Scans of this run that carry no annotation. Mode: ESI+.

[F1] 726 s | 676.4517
162.0164;17%
173.0233;11%
208.9635;12%
226.9395;9%
356.9357;9%
362.9553;13%
393.1698;11%
396.2101;11%
420.2127;100%
421.2291;20%
422.2070;12%
470.2389;10%
541.2323;11%
547.9218;12%
605.4003;10%
606.4150;17%
607.4260;9%
676.4461;90%

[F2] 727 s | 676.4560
140.0410;10%
148.0057;7%
232.9603;7%
256.9419;6%
277.9171;6%
420.2180;97%
421.2106;15%
422.1926;7%
439.0244;8%
606.3919;6%
607.3766;6%
607.4197;15%
608.4082;12%
609.4202;9%
618.4040;6%
638.5293;7%
655.4720;6%
676.4549;100%

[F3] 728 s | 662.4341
153.0685;15%
172.9776;12%
212.1272;12%
217.1073;15%
220.1336;12%
226.8983;12%
303.0038;14%
318.2068;12%
322.0748;15%
354.2429;14%
396.2312;18%
406.1936;75%
495.0723;12%
543.9880;15%
563.4948;13%
614.4752;12%
618.4105;13%
662.4380;100%

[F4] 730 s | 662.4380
126.0172;9%
136.0777;8%
148.0078;7%
217.1031;8%
258.1671;10%
280.1554;8%
340.2208;7%
354.2425;7%
381.1699;8%
384.2162;18%
396.2091;18%
398.2283;7%
403.2767;9%
406.1989;41%
407.2049;10%
474.8160;8%
581.4093;7%
662.4378;100%

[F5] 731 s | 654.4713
162.0202;100%
163.0213;9%
398.2394;26%
399.2371;6%
439.2143;5%
651.4493;20%
652.4377;10%

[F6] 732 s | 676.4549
162.0211;4%
394.1634;4%
398.2313;7%
420.2149;100%
421.2174;20%
422.2088;5%
606.4022;5%
618.4233;7%
636.4274;7%
676.4526;60%

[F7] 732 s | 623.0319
274.9332;8%
289.9420;8%
290.9317;8%
331.9547;13%
371.9720;7%
393.9720;17%
413.9745;11%
415.9702;22%
455.9859;15%
475.9944;22%
477.9881;26%
540.0094;100%
541.0137;23%
558.0164;36%
558.0966;7%
559.0198;7%
621.4114;11%
623.0331;93%

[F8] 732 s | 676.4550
140.0358;5%
163.1090;4%
180.0732;5%
364.2229;4%
390.9391;4%
396.1812;5%
398.2299;12%
418.1707;7%
420.2126;100%
421.2167;27%
422.2097;7%
548.8585;4%
593.3955;4%
618.3937;7%
636.4358;6%
673.5244;5%
676.4595;83%

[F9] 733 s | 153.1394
96.0832;5%
98.0851;7%
111.0895;10%
112.0932;9%
121.0756;9%
122.0830;8%
125.1049;9%
131.9731;5%
151.1343;10%
153.1430;100%

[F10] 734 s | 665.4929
101.9747;13%
130.0047;27%
136.0625;18%
148.0125;96%
200.9538;17%
226.9491;20%
384.2186;21%
385.2305;13%
407.1930;25%
540.4703;54%
541.4638;14%
541.4799;15%
558.4803;100%
559.4906;46%
622.0200;92%
662.4257;52%
663.4368;58%
665.4914;62%

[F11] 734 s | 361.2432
104.9667;9%
126.0214;7%
158.9659;11%
180.1531;9%
183.1337;10%
184.8857;8%
199.0011;4%
212.8793;4%
220.8752;6%
291.8853;9%
302.1656;11%
359.2308;19%
361.2463;100%

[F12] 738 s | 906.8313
131.0954;10%
158.9636;21%
159.9686;10%
164.9231;12%
177.1617;9%
200.9595;10%
226.9542;100%
227.9559;14%
233.2274;10%
294.9364;10%
362.9153;17%
362.9453;14%
364.9343;10%
430.9109;28%
474.9551;11%
495.9500;8%
498.8902;17%
566.8082;9%

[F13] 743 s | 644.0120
111.1139;20%
122.1003;25%
123.0785;19%
147.1049;18%
262.2602;64%
263.2639;27%
280.2761;18%
379.7723;19%
385.7639;23%
461.6826;20%
480.3617;26%
500.4919;23%
501.5326;18%
502.5066;33%
518.5057;46%
529.4376;18%
602.0410;18%
644.0059;100%

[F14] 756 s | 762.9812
159.9759;9%
290.9628;9%
347.0116;8%
351.9612;11%
376.8165;8%
477.9856;16%
540.0067;12%
602.0209;30%
613.9539;8%
620.2733;12%
655.9592;14%
677.8619;10%
677.9686;100%
695.9797;48%
696.9808;9%
721.9507;45%
739.9711;33%
740.9601;15%

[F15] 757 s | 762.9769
325.8658;11%
414.0483;13%
502.0194;12%
540.0110;33%
602.0377;41%
622.0247;18%
675.9628;14%
676.9609;15%
677.9627;100%
678.9669;36%
693.9493;12%
695.9705;57%
696.9670;15%
721.9566;99%
737.9587;12%
739.9649;43%
740.9594;13%
741.9410;15%

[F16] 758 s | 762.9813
431.2216;15%
455.9948;16%
478.0148;23%
540.0281;19%
581.1966;15%
588.5931;14%
602.0564;17%
653.7732;13%
677.9677;71%
694.0006;13%
695.9611;69%
696.0074;37%
706.0071;19%
719.9384;15%
721.9432;100%
722.9235;16%
739.9474;42%
739.9837;33%

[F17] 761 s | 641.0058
226.8887;55%
366.9351;52%
430.8061;57%
473.9295;56%
478.9390;68%
484.7133;43%
540.0082;52%
540.5777;46%
545.7187;51%
557.0753;58%
559.8591;46%
563.9246;42%
587.7136;49%
602.0014;100%
602.0510;61%
622.0272;43%
623.0042;47%
637.9900;53%

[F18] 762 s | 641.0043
270.8980;43%
297.8713;43%
297.9170;45%
319.2067;45%
396.7733;53%
422.2418;56%
461.7473;50%
510.3710;54%
555.6891;47%
558.0261;53%
561.9997;44%
564.4788;62%
582.0167;84%
601.9974;52%
602.0308;100%
603.0062;46%
622.0189;96%
635.3258;58%

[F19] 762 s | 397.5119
113.9648;17%
115.9626;100%
133.9703;58%
275.9535;10%
277.9659;21%
286.9690;12%
287.9480;9%
295.9669;9%
298.9743;9%
301.9052;13%
307.9698;18%
311.9448;13%
316.9909;14%
328.9918;10%
336.9778;10%
338.9759;14%
339.0023;9%
373.9821;20%

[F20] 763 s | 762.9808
292.3645;25%
393.3926;24%
445.6893;23%
477.9965;55%
540.0085;34%
544.0276;22%
602.0239;83%
603.0369;22%
655.9536;21%
667.3463;23%
677.9512;66%
677.9855;100%
694.9871;26%
695.9805;100%
696.9772;29%
721.9599;84%
722.9678;35%
739.9602;97%

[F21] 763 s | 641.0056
101.0588;32%
115.9567;35%
292.8868;57%
331.7859;28%
415.9520;30%
434.7263;42%
455.9760;31%
471.0825;51%
478.0009;28%
504.9955;66%
518.4839;36%
540.0001;31%
552.4914;50%
584.6541;42%
596.1514;30%
601.9657;44%
602.0290;100%
622.0098;38%

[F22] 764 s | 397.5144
115.9579;100%
116.9738;18%
123.1139;12%
131.9706;19%
133.9693;79%
143.9999;11%
150.9756;11%
151.9849;15%
193.0789;13%
243.9514;11%
286.9752;14%
298.9666;12%
308.9790;31%
328.9850;15%
336.9920;19%
348.9868;23%
366.9929;11%
373.9619;18%

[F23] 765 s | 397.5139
115.9587;100%
133.9696;33%
149.9883;9%
186.9708;9%
215.0259;8%
270.9324;12%
283.3232;8%
286.9724;8%
295.9792;13%
296.9614;14%
298.9694;30%
306.9758;9%
318.9881;15%
325.9699;11%
335.9850;9%
352.9385;15%
355.2372;9%
373.9676;12%

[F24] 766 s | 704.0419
266.0112;11%
336.8696;10%
339.8544;8%
370.0104;8%
411.8034;9%
435.9634;6%
478.1816;9%
507.9226;6%
515.6628;7%
536.2097;7%
556.3422;7%
582.0167;6%
602.0171;10%
635.9982;7%
644.0068;100%
645.0034;14%
660.6098;9%
671.0554;7%

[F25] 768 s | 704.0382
300.9185;12%
337.3454;8%
413.9779;8%
472.8477;8%
541.0371;10%
560.2050;16%
581.0829;9%
602.0178;28%
610.6713;11%
619.4164;9%
622.0470;22%
626.5329;11%
644.0093;100%
645.0043;22%
646.0242;8%
671.6740;9%
675.9371;10%
696.7580;10%

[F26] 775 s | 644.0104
207.9531;8%
306.7996;9%
308.8127;13%
314.8190;9%
365.9976;8%
380.7382;9%
455.9765;11%
480.8953;13%
517.9768;10%
538.0043;11%
551.1409;11%
562.1534;8%
579.8970;9%
582.0228;11%
597.9343;10%
602.0271;34%
638.0245;10%
644.0091;100%

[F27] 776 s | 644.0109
247.9385;33%
290.8698;23%
343.8283;25%
353.9492;38%
407.9500;27%
472.3493;22%
506.7341;22%
518.0453;37%
526.7378;22%
537.9575;24%
542.0154;32%
542.7079;31%
562.0064;28%
582.0228;26%
595.0467;24%
602.0155;100%
619.9621;23%
640.9881;28%

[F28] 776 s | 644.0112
127.0490;39%
265.2553;45%
271.1666;30%
289.9742;47%
311.9977;48%
354.9540;55%
393.9957;30%
401.7279;47%
405.7250;37%
517.9859;32%
532.2172;31%
564.0355;30%
571.7604;40%
582.0176;36%
601.9962;41%
602.0472;100%
621.9973;59%
641.0048;50%

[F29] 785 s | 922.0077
163.0702;19%
316.8855;13%
374.7648;10%
405.8539;10%
409.4915;9%
429.7628;15%
540.0585;10%
540.2022;9%
567.6849;10%
568.0101;13%
622.0328;21%
643.9845;13%
655.5311;11%
689.6199;13%
716.9314;12%
769.6824;9%
875.0110;12%
922.0114;100%

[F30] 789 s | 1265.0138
470.7758;13%
534.7369;15%
542.8328;11%
548.6823;10%
588.7440;7%
600.7022;7%
622.0304;9%
642.9416;9%
644.0129;100%
645.0036;28%
645.9810;10%
811.4318;17%
836.4093;13%
877.1797;10%
897.0179;16%
1072.1722;5%
1124.2319;8%

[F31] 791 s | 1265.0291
245.1249;12%
374.8344;11%
561.7913;14%
585.3256;12%
588.5782;12%
590.9047;21%
626.7356;9%
642.8818;7%
644.0073;100%
644.9989;13%
645.0353;33%
985.7255;10%
1040.4529;9%
1059.3656;7%
1159.5458;11%
1160.7584;13%
1184.7207;8%
1225.6146;8%

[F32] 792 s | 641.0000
312.9373;29%
339.2194;27%
376.8169;15%
423.9978;24%
424.8166;18%
443.9105;15%
453.0188;17%
467.3009;39%
473.7145;21%
500.8566;19%
518.0150;25%
538.0156;30%
539.0750;20%
556.6467;26%
581.9763;15%
582.0143;48%
602.0215;100%
622.0297;25%

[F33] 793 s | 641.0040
267.0218;35%
350.9533;34%
444.8073;36%
467.1036;26%
496.7359;23%
533.1400;37%
538.0166;33%
541.0446;25%
557.0049;26%
602.0265;100%
603.0280;39%
623.0317;21%
637.9847;24%

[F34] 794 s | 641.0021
311.9361;26%
337.9742;32%
341.2347;29%
372.0266;35%
373.9456;38%
431.8513;61%
500.4702;36%
518.0179;94%
519.9647;45%
533.9899;35%
562.0216;36%
566.1865;36%
581.9994;30%
582.0367;26%
602.0172;100%
603.0033;54%
604.0213;42%
641.0106;78%

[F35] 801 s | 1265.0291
504.6596;6%
598.6974;12%
602.0676;11%
644.0174;100%
645.0355;14%
725.2181;9%
1049.8737;6%
1156.9362;4%

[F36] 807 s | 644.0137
191.9463;55%
272.9132;70%
335.8903;46%
393.9817;42%
454.0010;30%
458.8115;42%
459.9660;80%
488.8940;55%
492.7321;56%
517.9898;100%
541.0414;31%
547.0154;80%
580.8139;79%
595.0774;81%
598.0437;40%
599.9367;47%
602.0312;66%
603.9880;53%

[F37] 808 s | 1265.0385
439.1661;10%
599.5844;12%
622.0790;8%
643.2963;8%
644.0153;100%
644.0683;5%
644.1921;7%
645.0017;23%
645.0417;18%
646.0173;8%
748.6262;13%
841.9136;6%
1067.0599;7%
1129.4102;5%

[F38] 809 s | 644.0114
185.9499;15%
238.1206;7%
245.9003;10%
290.9281;15%
456.8380;16%
459.1263;10%
477.9842;10%
485.7411;7%
510.8922;19%
524.7351;11%
579.9838;11%
582.0224;7%
597.9639;9%
602.0245;40%
602.0845;6%
622.0386;10%
638.9746;17%
644.0168;100%

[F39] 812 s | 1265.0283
158.9672;10%
473.0595;11%
522.7958;5%
552.6865;4%
605.0584;8%
614.8253;8%
622.0390;9%
644.0092;100%
645.0115;20%
645.0646;11%
645.9083;4%
646.1516;9%
705.9647;4%
776.0591;5%
796.2460;6%
915.1708;5%
1010.5030;6%
1163.4984;9%

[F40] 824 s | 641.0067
207.9911;62%
237.9926;60%
243.9190;34%
254.8983;44%
350.8850;41%
380.8405;26%
455.9626;28%
456.0025;40%
456.9954;27%
517.9345;59%
518.0344;51%
533.1322;54%
581.7261;24%
582.0312;59%
602.0160;100%
603.0422;85%
624.7769;72%
641.0114;44%

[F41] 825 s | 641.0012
356.8854;22%
386.8246;35%
393.9563;27%
408.8677;24%
500.7872;27%
520.7396;19%
524.7689;17%
532.6516;19%
534.8498;21%
541.9593;19%
579.7106;24%
582.0115;19%
586.2306;21%
599.9507;20%
601.3521;19%
601.9697;18%
602.0275;100%
603.0169;19%

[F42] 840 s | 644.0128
272.9502;11%
279.9799;11%
290.0103;18%
302.0661;9%
332.9948;10%
366.9741;11%
436.9805;9%
453.9900;9%
481.9778;13%
499.1914;9%
540.0104;13%
557.9789;10%
562.0135;12%
602.0239;22%
602.0704;8%
603.0263;9%
622.0340;9%
644.0067;100%

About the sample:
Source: Oculina patagonica
Mass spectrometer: maXis
Method: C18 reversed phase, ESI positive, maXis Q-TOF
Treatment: coral with the two vibrios in separate membranes
Material: coral tissue
Setting: 28 °C
Project: Metabolomes from O. patagonica - V. mediterranei - V. coralliilyticus co-cultures
Keywords: Coral, vibrio, Coral bleaching
